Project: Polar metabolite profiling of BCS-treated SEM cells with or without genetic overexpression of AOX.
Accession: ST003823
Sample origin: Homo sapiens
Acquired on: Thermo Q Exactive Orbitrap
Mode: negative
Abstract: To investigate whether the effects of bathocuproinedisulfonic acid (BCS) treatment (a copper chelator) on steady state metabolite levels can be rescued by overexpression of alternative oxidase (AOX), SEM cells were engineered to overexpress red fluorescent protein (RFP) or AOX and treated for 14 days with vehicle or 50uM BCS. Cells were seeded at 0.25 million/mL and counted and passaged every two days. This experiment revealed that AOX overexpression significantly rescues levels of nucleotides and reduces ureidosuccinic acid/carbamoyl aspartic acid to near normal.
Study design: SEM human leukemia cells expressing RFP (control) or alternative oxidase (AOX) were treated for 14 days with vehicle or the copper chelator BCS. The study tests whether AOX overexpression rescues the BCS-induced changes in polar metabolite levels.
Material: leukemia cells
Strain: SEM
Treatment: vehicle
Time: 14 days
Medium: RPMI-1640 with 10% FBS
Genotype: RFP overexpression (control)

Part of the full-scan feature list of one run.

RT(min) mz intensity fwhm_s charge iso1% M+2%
8.98 175.089 4.4e6 6 - - -
8.98 175.011 3.8e6 18 - - -
8.98 175.007 2.2e6 6 - - -
9.01 124.007 1.1e7 12 - - -
9.01 300.039 5.5e6 9 1 18 -
9.01 406.009 3.0e6 16 - - -
9.03 175.085 1.1e7 27 - - -
9.06 351.057 8.8e7 25 1 15 -
9.06 71.014 3.6e6 21 - - -
9.08 175.025 3.4e9 28 1 7 -
9.08 115.004 8.2e7 28 - - -
9.08 174.017 6.3e6 29 - - -
9.11 394.965 2.6e7 3 1 14 9
9.11 87.009 2.0e7 28 - - -
9.11 113.024 6.3e6 28 - - -
9.11 257.981 4.2e6 4 - - -
9.11 353.062 3.0e6 24 - - -
9.11 306.985 2.6e6 4 - - -
9.13 177.029 4.0e7 15 - - -
9.13 175.012 4.5e6 13 - - -
9.13 86.000 2.3e6 21 - - -
9.13 253.002 1.7e6 15 - - -
9.16 175.017 2.7e7 18 - - -
9.16 174.963 1.1e7 27 - - -
9.16 175.035 1.1e7 25 - - -
9.18 127.004 6.8e6 31 - - -
9.18 131.035 1.6e6 24 - - -
9.20 177.029 3.8e7 13 1 8 -
9.20 175.037 5.4e6 24 - - -
9.20 116.007 3.9e6 27 - - -
9.23 394.965 1.2e7 3 1 15 -
9.23 375.003 2.0e6 28 - - -
9.25 175.017 2.2e7 12 - - -
9.25 145.062 2.2e6 12 - - -
9.25 838.140 1.7e6 10 - - -
9.30 175.018 1.6e7 9 - - -
9.30 112.988 2.0e6 43 - - -
9.33 373.039 6.8e6 29 - - -
9.33 175.010 2.6e6 6 - - -
9.33 85.029 2.4e6 40 - - -
9.35 394.966 6.0e7 3 1 18 11
9.35 306.985 5.4e6 4 1 14 8
9.35 257.981 3.6e6 6 - - -
9.35 570.999 3.1e6 6 - - -
9.35 364.991 1.6e6 6 1 16 10
9.38 111.009 3.4e6 38 - - -
9.44 406.009 3.0e6 7 1 15 3
9.45 175.087 2.3e6 4 - - -
9.47 385.063 4.0e6 17 1 14 3
9.47 367.052 1.1e7 18 1 13 4
9.47 375.038 4.7e6 15 1 14 4
9.47 393.048 2.7e6 13 1 18 5
9.47 391.033 1.8e6 16 1 17 -
9.50 394.965 1.7e7 3 1 14 7
9.50 257.981 1.8e6 3 1 8 10
9.52 91.022 2.5e6 19 - - -
9.62 146.046 7.1e7 10 1 6 1
9.62 128.035 9.8e6 10 1 5 -
9.62 138.020 2.2e6 6 - - -
9.62 277.943 1.9e6 9 1 8 9
9.62 152.060 1.6e6 10 - - -
9.62 214.049 1.6e6 10 1 8 -
9.72 174.041 1.2e7 10 1 7 1
9.75 96.970 5.5e6 12 - - -
9.75 244.059 3.0e6 12 - - -
9.77 182.059 5.0e6 12 1 5 -
9.77 132.030 2.7e6 10 1 5 -
9.77 137.041 1.7e6 10 - - -
9.82 99.009 1.7e6 13 - - -
9.89 306.985 4.9e6 3 1 15 -
9.89 364.991 2.1e6 3 1 17 8
9.89 375.038 1.7e6 3 1 14 4
9.90 394.965 5.2e7 3 1 17 11
9.90 503.054 2.1e7 10 1 21 9
9.90 257.981 8.3e6 3 1 12 14
9.90 304.061 7.1e6 10 1 11 5
9.90 385.063 2.8e6 3 1 11 4
9.90 152.989 1.6e6 43 1 7 -
9.90 177.029 1.5e6 6 - - -
9.90 393.049 1.5e6 3 1 14 -
9.92 506.058 4.0e6 10 - - -
9.95 171.006 2.5e6 12 1 3 -
9.97 394.965 3.9e7 3 1 17 9
9.97 306.985 3.6e6 3 1 12 -
9.97 257.981 3.3e6 3 - - -
9.97 375.038 1.7e6 3 1 16 -
9.97 393.049 1.4e6 3 1 13 -
10.07 165.041 3.3e6 28 1 6 -
10.10 191.020 2.9e7 24 1 7 2
10.10 147.030 2.6e7 19 1 6 -
10.10 129.019 1.9e7 21 1 6 -
10.10 87.009 7.1e6 11 - - -
10.10 111.009 3.8e6 30 - - -
10.10 99.009 2.9e6 20 1 5 -
10.10 138.020 2.4e6 29 - - -
10.10 85.029 1.6e6 23 1 5 -
10.11 401.058 4.9e6 16 - - -
10.11 419.068 3.5e6 16 1 17 3
10.11 426.022 2.6e6 12 1 13 -
10.12 409.043 1.1e7 17 1 15 4
10.12 209.030 1.0e7 21 1 7 2
10.12 427.054 9.4e6 17 1 14 4
10.12 391.033 4.1e6 18 1 13 -
10.12 383.047 3.1e6 17 - - -
10.12 408.047 3.0e6 17 - - -
10.12 426.057 2.5e6 17 - - -
10.19 606.075 6.4e6 12 1 20 -
10.20 94.981 3.6e6 43 - - -
10.22 425.038 1.4e6 21 - - -
10.25 394.965 3.0e7 3 1 14 7
10.25 257.981 3.5e6 3 - - -
10.25 306.985 2.6e6 3 1 8 7
10.35 163.025 3.9e6 11 1 6 1
10.35 207.015 3.6e6 11 1 7 2
10.35 145.014 3.4e6 12 1 5 -
10.35 75.009 3.0e6 14 1 2 -
10.48 91.022 2.5e6 40 - - -
10.50 394.965 1.7e7 3 1 16 8
10.50 306.985 1.5e6 3 1 13 8
10.57 394.966 5.5e6 3 1 17 10
10.65 179.056 1.7e7 12 1 7 1
10.65 115.004 3.1e6 8 1 4 -
10.68 133.014 3.2e7 11 1 4 1
10.68 173.009 1.9e6 23 1 7 6
10.68 321.064 1.5e6 6 1 12 -
10.70 317.032 1.4e6 9 - - -
10.83 394.965 6.3e6 3 1 18 9
10.93 437.019 1.4e6 10 1 15 5
10.93 91.022 2.3e6 6 - - -
10.96 135.030 7.4e7 15 1 4 1
10.96 423.023 4.5e7 12 1 14 3
10.96 207.015 1.6e7 17 1 7 2
10.96 422.027 1.0e7 12 - - -
11.05 505.988 1.2e7 14 1 12 4
11.05 565.049 3.3e6 11 1 19 -
11.06 527.957 3.1e6 15 1 26 14
11.06 263.475 1.9e6 12 2 23 -
11.13 394.966 4.2e6 3 1 17 10
11.24 132.030 1.5e6 11 1 5 -
11.29 394.965 1.2e7 3 1 16 8
11.67 394.965 5.0e6 3 1 15 8
11.67 88.988 3.8e6 5 - - -
11.70 165.041 6.4e6 14 1 6 1
11.70 209.030 3.3e6 14 1 6 2
11.78 88.988 1.2e7 9 1 2 1
11.80 288.950 1.4e6 10 - - -
11.90 91.022 2.7e6 87 - - -
11.98 96.960 2.0e6 9 - - -
12.01 94.981 2.6e6 15 - - -
12.03 154.014 2.1e6 12 1 8 -
12.06 482.961 3.5e6 14 1 12 3
12.13 191.020 1.5e7 15 1 7 1
12.18 123.999 4.5e6 8 - - -
12.24 197.975 1.8e6 17 - - -
12.29 122.991 2.2e6 9 1 11 -
12.31 197.987 4.4e8 17 1 7 5
12.31 153.997 1.0e8 11 1 6 5
12.31 123.999 1.5e7 14 1 6 -
12.31 106.996 9.0e6 14 1 7 7
12.31 213.982 3.3e6 17 1 8 5
12.31 108.004 2.5e6 11 - - -
12.31 198.986 2.0e6 15 - - -
12.31 110.991 1.5e6 15 - - -
12.34 152.989 5.3e6 15 - - -
12.34 197.996 3.0e6 17 - - -
12.34 197.979 2.9e6 14 - - -
12.34 151.994 2.3e6 17 1 10 24
12.36 200.986 1.8e6 15 - - -
12.44 129.019 2.2e6 12 1 7 -
12.46 169.992 1.6e6 26 - - -
12.52 173.009 1.9e6 14 1 8 -
12.57 91.022 2.5e6 14 - - -
12.80 216.015 1.6e6 19 - - -
12.98 91.022 2.4e6 40 - - -
13.65 320.063 9.8e6 9 1 12 2
13.65 302.052 5.0e6 9 1 13 2
13.75 91.022 2.2e6 9 - - -
13.88 91.022 2.5e6 25 - - -
14.09 94.981 2.2e6 17 - - -
14.12 173.105 2.3e6 20 1 7 -
14.53 91.022 2.4e6 16 - - -
14.84 91.022 2.2e6 17 - - -
15.13 91.022 2.1e6 19 - - -
15.30 410.960 5.2e6 17 1 16 8
15.49 91.022 2.4e6 26 - - -
15.96 94.981 2.0e6 8 - - -
16.27 91.022 2.2e6 34 - - -
16.37 94.981 2.0e6 9 - - -
16.45 91.022 2.1e6 11 - - -
16.84 91.022 2.0e6 11 - - -
16.95 94.981 2.0e6 6 - - -
17.05 91.022 2.1e6 13 - - -
17.05 94.981 1.9e6 6 - - -
17.23 91.022 2.0e6 11 - - -
17.75 91.022 2.3e6 18 - - -
17.78 94.981 2.2e6 18 - - -
17.85 100.985 9.1e6 9 - - -
17.90 145.984 1.5e6 10 - - -
17.92 100.985 9.6e6 4 - - -
17.92 270.942 3.3e6 29 - - -
17.92 204.971 2.9e6 31 - - -
17.95 140.978 2.4e6 23 - - -
17.97 652.791 2.2e6 22 1 20 -
17.99 347.886 1.7e7 23 1 5 -
17.99 612.799 1.4e7 22 1 8 -
17.99 335.900 1.6e6 26 - - -
18.00 546.824 9.2e6 23 - - -
18.00 310.935 2.9e6 26 - - -
18.00 376.907 2.6e6 25 - - -
18.00 312.914 2.3e6 25 - - -
18.02 400.868 5.2e7 25 1 5 -
18.02 367.882 1.5e7 23 - - -
18.02 268.924 1.4e7 28 1 3 -
18.02 824.729 1.1e7 22 1 11 5
18.02 930.694 5.6e6 19 1 12 5
18.02 665.780 4.2e6 19 - - -
18.02 559.816 4.2e6 19 - - -
18.02 632.795 3.8e6 19 - - -
18.02 685.779 3.8e6 19 1 13 -
18.02 791.744 3.0e6 19 1 10 -
18.02 416.899 2.1e6 24 1 9 -
18.02 579.812 1.9e6 14 - - -
18.02 401.370 1.5e6 22 - - -
18.02 453.850 1.4e6 20 1 6 -
18.04 334.896 4.5e7 28 - - -
18.05 228.932 7.1e7 29 1 2 -
18.05 162.960 6.1e7 31 - - -
18.05 294.904 4.6e7 28 1 4 -
18.05 166.957 1.1e7 35 - - -
18.05 100.986 1.0e7 22 - - -
18.05 718.764 7.6e6 19 1 9 2
18.05 738.760 3.7e6 19 1 16 -
18.05 771.748 3.1e6 20 1 16 -
18.05 94.981 2.4e6 19 - - -
18.05 844.728 2.1e6 19 1 13 -
18.05 877.713 1.7e6 19 - - -
18.05 184.968 1.7e6 37 - - -
18.05 897.709 1.6e6 19 - - -
18.05 202.953 1.4e6 28 - - -
18.07 188.939 3.6e7 32 - - -
18.07 122.968 3.3e7 35 - - -
18.07 440.861 2.3e7 25 - - -
18.07 506.832 1.5e7 23 - - -
18.07 206.950 2.0e6 35 - - -
18.07 348.388 1.5e6 22 - - -
18.07 758.759 1.4e6 22 - - -
18.29 94.981 2.2e6 24 - - -
18.39 91.022 2.4e6 13 - - -
18.44 310.878 2.1e6 11 1 3 7
18.44 350.870 1.4e6 10 - - -
18.46 244.906 3.0e6 11 1 2 8
18.47 204.913 4.3e6 14 1 2 7
18.54 138.942 2.4e6 17 1 1 7
18.54 260.880 1.5e6 13 1 3 15
18.57 220.887 3.6e6 15 - - -
18.65 72.970 1.6e6 14 - - -
18.70 160.949 1.7e6 26 1 2 1
18.72 116.960 5.4e6 28 - - -
18.72 236.861 3.2e6 17 - - -
18.72 91.022 2.5e6 20 - - -
18.72 94.981 1.6e6 34 - - -
19.45 91.022 2.0e6 6 - - -
19.53 91.022 1.9e6 13 - - -
19.53 94.981 1.7e6 34 - - -
19.69 91.022 1.8e6 6 - - -
19.89 94.981 1.6e6 13 - - -
